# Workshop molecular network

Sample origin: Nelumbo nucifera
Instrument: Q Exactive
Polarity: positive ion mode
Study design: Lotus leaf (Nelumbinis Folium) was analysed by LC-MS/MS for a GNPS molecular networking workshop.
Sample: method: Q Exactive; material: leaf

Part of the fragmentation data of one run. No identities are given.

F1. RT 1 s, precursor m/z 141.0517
Peak m/z,Relative intensity
57.935,13
59.931,8
98.962,8
100.957,4
114.956,7
115.964,4
116.972,100
118.967,52
125.972,3
128.019,4

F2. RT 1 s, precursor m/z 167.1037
Peak m/z,Relative intensity
70.981,26
84.960,100
101.009,24
101.950,20
104.948,30
106.964,31
119.019,76
120.020,32
121.016,51
167.104,54

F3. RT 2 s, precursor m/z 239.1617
Peak m/z,Relative intensity
64.978,6
80.949,8
84.960,6
90.977,100
104.993,82
107.967,10
193.017,6
211.028,18
229.038,6
239.161,78

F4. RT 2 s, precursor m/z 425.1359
Peak m/z,Relative intensity
64.978,18
80.948,59
82.945,25
90.977,100
96.922,14
107.967,40
164.920,33
184.888,13
220.934,40
222.879,16

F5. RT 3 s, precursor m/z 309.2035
Peak m/z,Relative intensity
62.982,15
64.978,14
80.948,61
90.977,100
107.967,31
123.042,24
164.920,30
175.034,14
184.889,86
309.203,79

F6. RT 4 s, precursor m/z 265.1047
Peak m/z,Relative intensity
62.982,31
64.978,27
80.948,94
82.945,56
90.977,37
128.953,75
149.018,28
164.920,19
219.174,24
265.104,100

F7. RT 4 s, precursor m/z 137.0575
Peak m/z,Relative intensity
56.965,26
58.998,19
70.981,33
70.998,29
73.014,54
77.009,18
84.960,34
91.024,100
105.040,26
109.035,23

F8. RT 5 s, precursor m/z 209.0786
Peak m/z,Relative intensity
80.948,100
82.945,88
84.960,21
90.977,29
114.957,21
131.961,35
149.972,21
161.969,17
163.987,20
209.079,44

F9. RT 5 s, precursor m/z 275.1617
Peak m/z,Relative intensity
62.982,25
64.978,27
80.948,42
82.945,10
90.977,31
103.013,12
107.967,10
140.959,12
149.018,100
275.162,46

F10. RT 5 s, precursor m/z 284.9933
Peak m/z,Relative intensity
62.982,17
64.978,10
80.948,24
82.945,6
90.977,10
103.013,8
123.042,4
147.003,10
149.018,100
150.023,5

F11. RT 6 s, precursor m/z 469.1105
Peak m/z,Relative intensity
64.978,40
80.948,100
82.945,32
90.977,63
96.922,23
107.967,64
123.941,25
128.953,22
149.018,42
164.920,35

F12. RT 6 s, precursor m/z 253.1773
Peak m/z,Relative intensity
64.978,10
80.948,31
82.945,13
90.977,25
98.985,37
118.972,21
184.889,81
185.888,9
197.117,10
253.177,100

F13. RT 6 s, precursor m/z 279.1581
Peak m/z,Relative intensity
57.071,13
64.978,24
80.948,100
82.945,37
90.977,28
107.967,14
149.023,72
164.921,13
277.141,9
279.156,14

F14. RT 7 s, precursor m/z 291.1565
Peak m/z,Relative intensity
62.982,13
64.978,15
80.948,100
90.977,53
107.967,39
143.046,30
149.018,25
164.920,91
259.166,17
291.156,95

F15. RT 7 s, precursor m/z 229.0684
Peak m/z,Relative intensity
80.948,23
90.977,100
91.980,9
92.981,4
104.992,4
121.065,3
197.042,4
201.026,3
227.088,14
227.124,5

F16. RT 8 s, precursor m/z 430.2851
Peak m/z,Relative intensity
80.948,6
90.977,15
158.964,15
212.118,85
213.121,12
216.123,21
219.174,100
220.177,17
226.951,7
430.286,15

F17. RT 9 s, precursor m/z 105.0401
Peak m/z,Relative intensity
56.965,41
58.998,10
70.981,40
70.998,23
73.014,9
77.009,8
88.005,100
89.009,10
91.024,11
97.010,41

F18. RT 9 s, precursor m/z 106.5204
Peak m/z,Relative intensity
56.965,29
58.998,7
70.981,13
70.998,18
88.005,100
89.002,49
89.008,7
91.024,7
97.010,45
98.008,20

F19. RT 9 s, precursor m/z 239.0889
Peak m/z,Relative intensity
64.978,3
90.977,42
104.993,35
107.967,4
172.979,4
193.017,3
211.028,6
237.109,3
237.146,4
239.088,100

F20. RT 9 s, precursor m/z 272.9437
Peak m/z,Relative intensity
58.066,11
62.982,14
80.948,16
90.977,88
103.013,15
120.987,9
135.003,44
147.003,18
149.018,24
271.318,100

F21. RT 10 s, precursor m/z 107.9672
Peak m/z,Relative intensity
56.965,100
70.013,21
70.981,18
79.018,60
83.026,18
88.005,99
88.023,20
89.002,61
97.010,38
98.007,23

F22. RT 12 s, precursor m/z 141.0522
Peak m/z,Relative intensity
57.935,12
59.931,6
75.012,5
93.022,8
98.962,8
100.025,5
114.956,8
116.972,100
118.967,49
128.019,11

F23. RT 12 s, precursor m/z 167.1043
Peak m/z,Relative intensity
70.981,20
84.960,57
101.009,35
103.006,24
104.948,17
106.964,19
119.019,100
120.020,48
121.016,68
167.104,31

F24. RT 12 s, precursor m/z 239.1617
Peak m/z,Relative intensity
64.978,9
80.948,9
90.977,100
104.993,85
193.017,9
195.050,12
209.115,8
211.028,20
213.060,8
239.161,92

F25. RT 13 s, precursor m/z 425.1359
Peak m/z,Relative intensity
64.978,15
80.948,54
82.945,29
90.977,100
96.922,14
107.967,55
135.003,11
164.920,22
204.956,11
220.934,23

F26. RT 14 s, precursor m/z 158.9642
Peak m/z,Relative intensity
82.014,34
90.977,100
96.972,30
100.025,49
112.967,29
114.040,51
114.956,60
115.964,32
116.972,30
127.964,32

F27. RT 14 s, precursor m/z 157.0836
Peak m/z,Relative intensity
84.960,36
90.977,100
92.977,10
96.972,24
110.988,16
112.967,23
116.972,18
119.019,14
142.035,15
157.084,34

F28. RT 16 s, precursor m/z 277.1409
Peak m/z,Relative intensity
64.978,17
80.948,100
82.946,10
90.977,18
107.967,10
149.024,31
164.920,21
235.139,9
275.161,10
277.140,31

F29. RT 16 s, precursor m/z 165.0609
Peak m/z,Relative intensity
68.983,16
86.993,13
99.935,6
101.009,48
102.009,7
119.019,100
120.020,15
121.016,6
133.034,10
137.029,9

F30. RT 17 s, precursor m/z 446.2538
Peak m/z,Relative intensity
60.056,13
60.081,100
61.085,4
80.948,15
82.945,4
90.977,20
107.967,17
158.964,13
164.921,3
175.953,2

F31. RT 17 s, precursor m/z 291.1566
Peak m/z,Relative intensity
64.978,13
80.948,81
82.945,14
90.977,75
107.967,65
143.046,24
149.018,22
164.920,68
259.166,21
291.156,100

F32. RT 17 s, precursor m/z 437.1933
Peak m/z,Relative intensity
64.978,13
80.948,100
82.945,19
90.977,67
107.967,53
149.018,22
158.964,21
164.921,19
216.922,15
232.909,13

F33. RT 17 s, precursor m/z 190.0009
Peak m/z,Relative intensity
84.960,65
116.972,99
117.040,34
131.995,41
145.034,57
145.071,74
157.975,62
159.050,48
163.081,57
175.985,100

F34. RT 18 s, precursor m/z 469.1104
Peak m/z,Relative intensity
64.978,27
80.948,100
82.945,35
90.977,57
96.922,18
107.967,58
123.940,15
149.018,21
164.920,23
184.889,14

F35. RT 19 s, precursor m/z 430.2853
Peak m/z,Relative intensity
80.948,6
90.977,9
123.117,4
158.964,6
212.118,66
213.121,9
216.123,14
219.174,100
220.177,16
430.285,5

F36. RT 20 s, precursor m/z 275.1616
Peak m/z,Relative intensity
62.982,25
64.978,32
80.948,57
82.945,11
84.960,12
90.977,71
103.013,10
140.959,12
149.018,100
275.162,68

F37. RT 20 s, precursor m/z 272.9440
Peak m/z,Relative intensity
62.982,8
80.948,13
90.977,100
103.013,7
135.003,20
147.003,7
149.018,13
185.057,7
211.027,11
271.318,65

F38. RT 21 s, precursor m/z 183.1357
Peak m/z,Relative intensity
84.960,100
85.963,8
88.953,18
101.950,28
105.034,32
116.986,10
136.009,37
154.019,17
169.001,9
183.135,68

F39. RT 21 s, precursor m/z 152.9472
Peak m/z,Relative intensity
56.965,83
70.981,100
84.960,51
88.953,52
88.991,33
91.024,26
104.948,24
106.964,30
119.019,67
121.016,29

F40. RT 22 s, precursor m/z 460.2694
Peak m/z,Relative intensity
64.978,6
74.097,100
80.948,21
82.945,8
90.977,36
107.967,34
123.042,5
149.018,4
164.921,7
220.934,9

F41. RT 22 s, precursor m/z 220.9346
Peak m/z,Relative intensity
82.945,29
84.960,21
90.977,100
117.042,9
133.037,24
146.069,10
160.084,8
164.920,9
189.043,9
219.174,42

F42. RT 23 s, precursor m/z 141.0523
Peak m/z,Relative intensity
56.965,6
57.935,14
59.931,7
70.981,5
98.962,9
114.956,7
115.964,5
116.972,100
118.967,49
128.019,7

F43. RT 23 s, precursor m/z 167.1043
Peak m/z,Relative intensity
56.965,14
70.981,28
84.960,100
101.009,16
101.950,26
106.964,15
119.019,40
120.020,20
121.016,28
167.104,22

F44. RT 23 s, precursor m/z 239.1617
Peak m/z,Relative intensity
64.978,9
84.960,16
90.977,100
104.993,70
107.967,20
193.017,18
211.028,53
229.038,16
237.147,7
239.161,75

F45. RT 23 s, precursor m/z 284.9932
Peak m/z,Relative intensity
62.982,18
64.978,9
80.948,29
82.945,8
84.960,5
90.977,14
103.013,7
123.042,5
147.003,10
149.018,100

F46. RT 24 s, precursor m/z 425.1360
Peak m/z,Relative intensity
64.978,11
80.948,47
82.945,21
90.977,100
96.922,8
107.967,25
135.003,7
164.920,15
220.934,53
365.193,8

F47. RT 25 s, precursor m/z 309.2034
Peak m/z,Relative intensity
64.978,17
80.948,72
82.945,14
84.960,12
90.977,100
107.967,35
123.041,21
164.920,34
184.889,23
309.203,68

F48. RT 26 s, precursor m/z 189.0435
Peak m/z,Relative intensity
56.965,18
62.982,13
64.978,14
84.960,100
116.972,69
131.995,38
143.001,13
152.969,16
157.974,44
175.985,78

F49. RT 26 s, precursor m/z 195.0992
Peak m/z,Relative intensity
64.978,9
98.976,100
99.935,8
116.986,44
117.946,10
131.001,9
131.961,13
134.996,10
149.012,7
149.972,9

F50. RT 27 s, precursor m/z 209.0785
Peak m/z,Relative intensity
56.965,28
80.948,100
82.945,42
84.960,35
114.956,22
131.001,37
131.961,22
149.012,33
177.006,19
209.078,34

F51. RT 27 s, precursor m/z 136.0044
Peak m/z,Relative intensity
56.965,43
70.981,83
70.998,11
71.952,9
73.014,20
84.960,100
88.991,16
91.024,25
102.970,5
105.040,7

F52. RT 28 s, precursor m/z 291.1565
Peak m/z,Relative intensity
64.978,13
80.948,100
90.977,86
107.967,23
143.047,19
149.019,18
164.920,67
231.995,13
259.166,17
291.156,96

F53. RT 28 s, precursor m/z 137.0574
Peak m/z,Relative intensity
56.965,84
70.981,93
70.998,21
71.952,24
73.014,41
84.960,100
88.991,24
91.024,75
105.040,20
109.035,16

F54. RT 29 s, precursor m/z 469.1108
Peak m/z,Relative intensity
64.978,37
80.948,100
82.945,43
90.977,52
96.922,19
107.967,67
135.003,19
149.018,38
164.921,22
237.076,21

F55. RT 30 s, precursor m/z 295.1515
Peak m/z,Relative intensity
80.948,100
82.945,23
84.960,18
90.977,70
96.922,15
107.967,30
158.964,12
164.920,36
267.928,13
295.151,16

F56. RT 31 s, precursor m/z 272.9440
Peak m/z,Relative intensity
58.066,14
62.982,11
80.948,17
90.977,92
135.003,33
147.003,12
149.018,17
187.225,9
211.028,20
271.318,100

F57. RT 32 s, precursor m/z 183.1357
Peak m/z,Relative intensity
84.960,100
88.953,16
101.950,24
102.970,7
105.034,19
116.986,11
136.009,21
154.019,10
169.001,8
183.135,48

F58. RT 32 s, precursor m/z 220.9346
Peak m/z,Relative intensity
82.945,21
84.960,22
90.977,100
133.037,15
146.069,8
160.085,6
164.920,6
175.985,5
189.043,8
219.174,31

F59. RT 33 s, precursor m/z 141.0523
Peak m/z,Relative intensity
57.935,13
75.012,10
82.014,9
93.022,14
98.962,9
100.025,9
114.956,8
116.972,100
118.967,53
128.019,17

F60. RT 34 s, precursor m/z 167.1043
Peak m/z,Relative intensity
68.983,16
70.981,25
84.960,79
86.993,17
101.009,37
102.009,18
103.006,24
119.019,100
120.020,47
121.016,66

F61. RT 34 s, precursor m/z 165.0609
Peak m/z,Relative intensity
68.983,15
84.960,10
86.993,12
98.976,8
101.009,48
102.009,6
119.019,100
120.020,15
133.034,9
137.029,10

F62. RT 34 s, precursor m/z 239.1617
Peak m/z,Relative intensity
84.960,22
90.977,100
104.992,66
107.967,15
195.050,19
210.952,13
211.028,48
213.060,13
229.038,13
239.161,64

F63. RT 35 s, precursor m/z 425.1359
Peak m/z,Relative intensity
80.948,25
82.945,8
90.977,100
96.922,6
107.967,25
158.964,6
164.920,6
204.956,9
220.934,37
290.943,4

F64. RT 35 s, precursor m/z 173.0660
Peak m/z,Relative intensity
98.976,9
110.009,32
116.972,20
118.968,11
119.019,18
128.019,100
139.988,10
142.035,10
146.029,11
159.050,21

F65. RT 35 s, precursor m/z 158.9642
Peak m/z,Relative intensity
82.014,59
84.960,49
90.977,100
100.025,76
114.040,84
114.956,51
115.964,28
116.972,26
127.964,26
132.050,27

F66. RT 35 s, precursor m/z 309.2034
Peak m/z,Relative intensity
64.978,23
80.948,43
84.960,10
90.977,100
107.967,32
123.042,19
128.953,13
164.920,18
175.035,12
309.203,49

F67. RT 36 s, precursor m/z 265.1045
Peak m/z,Relative intensity
80.948,67
82.945,89
84.960,100
90.977,34
128.954,33
216.950,34
217.951,34
218.947,43
235.972,36
265.104,60

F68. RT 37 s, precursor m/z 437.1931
Peak m/z,Relative intensity
80.948,56
82.945,16
90.977,100
96.922,21
107.967,41
149.018,12
158.964,16
164.920,16
220.934,15
234.949,13

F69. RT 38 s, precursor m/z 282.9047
Peak m/z,Relative intensity
64.978,29
80.948,90
82.945,100
84.960,73
90.977,36
103.013,61
147.003,90
149.018,96
236.920,25
250.177,50

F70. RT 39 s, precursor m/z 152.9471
Peak m/z,Relative intensity
56.965,69
70.981,100
84.960,42
88.953,50
88.991,28
91.024,20
101.009,20
106.964,20
119.019,50
121.016,21

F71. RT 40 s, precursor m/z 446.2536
Peak m/z,Relative intensity
60.056,7
60.081,100
61.085,4
80.948,12
82.945,4
90.977,19
96.922,4
106.950,2
107.967,12
158.964,10

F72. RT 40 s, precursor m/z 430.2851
Peak m/z,Relative intensity
80.948,5
90.977,6
123.117,6
159.065,3
212.118,67
213.121,10
216.123,23
219.174,100
220.177,16
430.287,4

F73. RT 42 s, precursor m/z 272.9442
Peak m/z,Relative intensity
82.946,3
84.960,14
90.977,100
135.003,6
185.057,4
187.225,5
193.017,7
211.027,18
229.038,5
271.318,59

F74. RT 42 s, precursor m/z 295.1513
Peak m/z,Relative intensity
80.948,100
84.960,87
90.977,63
96.922,36
107.967,18
164.920,20
216.950,19
249.918,47
267.928,68
295.151,18

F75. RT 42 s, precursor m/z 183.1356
Peak m/z,Relative intensity
84.960,100
85.963,9
88.953,19
101.950,25
102.970,7
105.034,9
116.986,10
136.009,19
154.019,8
183.135,22

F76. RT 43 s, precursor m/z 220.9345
Peak m/z,Relative intensity
56.965,8
84.960,38
90.977,100
98.976,7
133.037,17
146.069,8
160.084,8
189.043,10
207.053,7
219.174,18

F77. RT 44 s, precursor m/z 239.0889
Peak m/z,Relative intensity
56.965,12
84.960,64
90.977,32
107.967,25
193.017,28
206.927,16
211.027,90
224.934,14
229.038,33
239.088,100

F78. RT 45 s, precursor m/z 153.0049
Peak m/z,Relative intensity
56.965,76
70.981,100
84.960,48
88.953,55
88.991,27
101.950,19
104.948,14
106.964,17
119.019,29
121.016,14

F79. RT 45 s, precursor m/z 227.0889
Peak m/z,Relative intensity
56.965,5
80.948,6
84.960,16
90.977,100
98.976,5
180.955,3
183.016,3
197.013,3
198.994,5
227.088,20

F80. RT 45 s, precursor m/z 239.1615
Peak m/z,Relative intensity
56.965,15
84.960,100
90.977,25
107.967,27
193.017,33
206.928,20
211.027,100
224.934,23
229.038,29
239.161,41

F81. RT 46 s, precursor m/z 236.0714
Peak m/z,Relative intensity
56.965,13
84.960,100
100.991,21
107.967,17
133.017,13
175.028,17
190.951,14
203.022,15
208.962,17
222.899,18

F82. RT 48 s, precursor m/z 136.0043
Peak m/z,Relative intensity
56.965,25
58.998,3
70.981,70
70.998,12
71.952,7
73.014,20
84.960,100
88.991,9
91.024,15
105.040,6

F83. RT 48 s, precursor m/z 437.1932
Peak m/z,Relative intensity
80.948,50
82.945,15
90.977,100
96.922,12
107.967,47
164.920,10
220.933,20
232.929,17
282.904,14
437.192,12

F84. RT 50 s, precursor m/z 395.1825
Peak m/z,Relative intensity
80.948,31
82.945,14
90.977,19
107.967,17
204.933,16
214.917,36
232.928,100
250.938,37
279.053,13
297.064,28

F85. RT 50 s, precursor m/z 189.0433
Peak m/z,Relative intensity
56.965,11
84.960,100
98.976,10
102.971,8
116.972,39
131.995,21
134.959,8
152.969,11
157.974,25
175.985,45

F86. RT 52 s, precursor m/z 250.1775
Peak m/z,Relative intensity
84.960,100
98.985,11
186.922,19
191.059,13
204.933,24
214.917,19
216.950,38
218.948,12
232.928,43
234.961,34

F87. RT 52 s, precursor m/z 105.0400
Peak m/z,Relative intensity
56.965,80
70.981,100
70.998,19
71.952,12
73.014,7
83.026,10
84.960,22
88.005,69
88.991,9
97.010,22

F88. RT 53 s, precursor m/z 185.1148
Peak m/z,Relative intensity
56.965,16
84.960,41
88.953,63
101.950,100
106.964,20
119.960,29
139.972,12
152.952,12
170.963,13
185.115,38

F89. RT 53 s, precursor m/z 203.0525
Peak m/z,Relative intensity
56.965,8
84.960,100
90.977,5
98.976,14
100.991,6
102.971,8
116.986,7
157.017,4
189.043,5
203.052,13

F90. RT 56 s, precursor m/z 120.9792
Peak m/z,Relative intensity
56.965,79
57.935,7
68.983,13
70.981,100
84.960,45
86.993,7
88.005,16
88.953,16
88.991,12
104.948,12

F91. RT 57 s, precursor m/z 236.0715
Peak m/z,Relative intensity
84.960,100
90.977,16
107.967,14
149.011,10
188.955,10
190.951,23
191.059,9
208.962,21
216.950,30
222.899,10

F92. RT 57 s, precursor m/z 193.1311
Peak m/z,Relative intensity
56.965,13
84.960,37
98.976,100
100.991,11
114.956,23
116.986,42
118.967,14
131.001,18
149.012,16
177.980,12

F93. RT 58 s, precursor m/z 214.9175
Peak m/z,Relative intensity
80.948,30
84.960,100
141.000,49
158.027,34
158.928,44
169.001,22
176.938,22
186.922,28
187.012,15
204.933,24

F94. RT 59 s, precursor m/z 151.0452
Peak m/z,Relative intensity
68.983,21
84.960,100
86.993,15
98.976,10
101.009,38
101.950,9
102.009,6
119.019,70
120.020,11
137.029,6

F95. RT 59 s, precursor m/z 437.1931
Peak m/z,Relative intensity
80.948,24
82.945,9
90.977,100
107.967,45
164.920,14
186.923,9
220.934,28
238.932,14
282.904,9
437.192,9

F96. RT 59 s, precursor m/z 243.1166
Peak m/z,Relative intensity
84.960,58
90.977,55
98.976,9
107.967,100
165.070,38
197.012,12
211.027,9
228.925,9
229.074,13
243.116,65

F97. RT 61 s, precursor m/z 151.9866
Peak m/z,Relative intensity
68.983,32
70.981,13
84.960,48
86.993,21
101.009,57
101.950,10
103.006,12
119.019,100
120.020,18
121.016,22

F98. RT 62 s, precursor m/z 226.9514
Peak m/z,Relative intensity
56.965,4
84.960,30
90.977,100
189.095,7
195.050,5
197.013,5
207.105,9
211.951,5
213.061,4
226.952,10

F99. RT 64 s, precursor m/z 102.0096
Peak m/z,Relative intensity
56.965,33
60.081,7
68.983,13
70.981,38
71.030,4
71.952,9
79.018,5
82.014,4
84.960,100
86.993,6

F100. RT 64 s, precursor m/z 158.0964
Peak m/z,Relative intensity
84.960,100
110.071,26
113.964,27
114.956,63
115.964,40
116.972,67
117.980,29
127.964,36
128.019,28
158.096,99

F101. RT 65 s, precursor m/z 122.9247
Peak m/z,Relative intensity
56.965,69
58.998,27
70.981,92
70.998,70
73.014,72
84.960,100
86.993,28
88.005,51
89.002,27
91.024,69

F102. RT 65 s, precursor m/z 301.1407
Peak m/z,Relative intensity
84.960,17
112.896,42
114.893,26
138.055,100
139.058,7
141.065,5
190.097,5
267.929,5
274.941,5
301.140,14

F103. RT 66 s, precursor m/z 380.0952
Peak m/z,Relative intensity
96.925,11
112.896,100
114.893,39
122.924,30
124.923,8
139.915,19
212.842,79
214.917,7
232.928,14
380.095,18

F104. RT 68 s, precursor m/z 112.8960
Peak m/z,Relative intensity
56.966,9
58.998,6
70.981,5
70.998,9
71.941,6
72.938,9
82.014,83
89.009,4
100.025,100
112.896,45

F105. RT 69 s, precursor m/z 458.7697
Peak m/z,Relative intensity
112.896,1
122.924,100
124.923,8
139.914,11
206.886,18
208.884,2
223.875,1

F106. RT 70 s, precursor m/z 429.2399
Peak m/z,Relative intensity
112.896,100
114.893,37
116.891,7
122.925,25
124.923,13
179.982,7
181.980,10
208.972,7
230.102,10
248.112,21

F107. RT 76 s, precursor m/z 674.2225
Peak m/z,Relative intensity
70.066,100
71.069,4
96.922,5
139.039,4
163.039,26
165.054,19
285.075,12
301.070,3
313.070,10
325.070,3

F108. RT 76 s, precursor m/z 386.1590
Peak m/z,Relative intensity
70.066,100
71.069,4
123.044,4
165.054,5
177.054,41
178.058,4
234.112,5
329.101,12
330.105,3
386.159,6

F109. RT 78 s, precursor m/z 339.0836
Peak m/z,Relative intensity
112.896,9
160.075,100
161.079,12
176.065,9
178.024,12
201.102,22
292.117,12
304.117,10
321.144,7
337.111,51

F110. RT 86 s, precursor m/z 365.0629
Peak m/z,Relative intensity
144.081,5
185.042,38
188.070,19
202.086,6
203.052,100
229.097,19
275.072,8
276.122,5
332.112,10
347.093,19

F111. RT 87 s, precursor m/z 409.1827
Peak m/z,Relative intensity
145.060,1
166.072,2
185.042,7
203.052,11
246.049,3
247.057,16
248.060,2
249.059,2
257.044,1
409.180,100

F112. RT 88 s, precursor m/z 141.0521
Peak m/z,Relative intensity
55.055,5
69.034,3
74.097,3
95.069,4
115.054,6
116.972,11
118.967,7
119.019,2
124.075,2
139.058,100

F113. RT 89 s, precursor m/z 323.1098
Peak m/z,Relative intensity
84.081,4
85.029,4
144.080,5
159.026,3
162.050,16
163.039,6
185.042,4
265.034,5
321.115,82
323.110,100

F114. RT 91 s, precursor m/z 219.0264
Peak m/z,Relative intensity
87.044,1
134.096,2
175.087,1
187.045,4
189.090,1
190.077,4
191.085,100
192.089,16
203.052,3
205.055,3

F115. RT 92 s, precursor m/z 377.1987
Peak m/z,Relative intensity
215.031,4
217.047,3
219.080,42
220.084,7
243.087,7
251.106,79
252.109,12
282.148,100
283.152,19
375.200,8

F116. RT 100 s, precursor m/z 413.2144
Peak m/z,Relative intensity
73.029,1
143.019,1
203.053,3
216.123,1
301.141,1
411.197,17
413.214,100

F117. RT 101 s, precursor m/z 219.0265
Peak m/z,Relative intensity
143.019,7
145.034,5
161.029,9
173.029,5
173.066,16
187.045,16
187.081,5
191.085,100
192.089,16
205.055,12

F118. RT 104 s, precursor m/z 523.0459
Peak m/z,Relative intensity
62.982,12
96.922,7
104.992,39
116.992,48
132.987,6
221.003,37
344.998,31
346.001,11
347.013,100
348.016,19
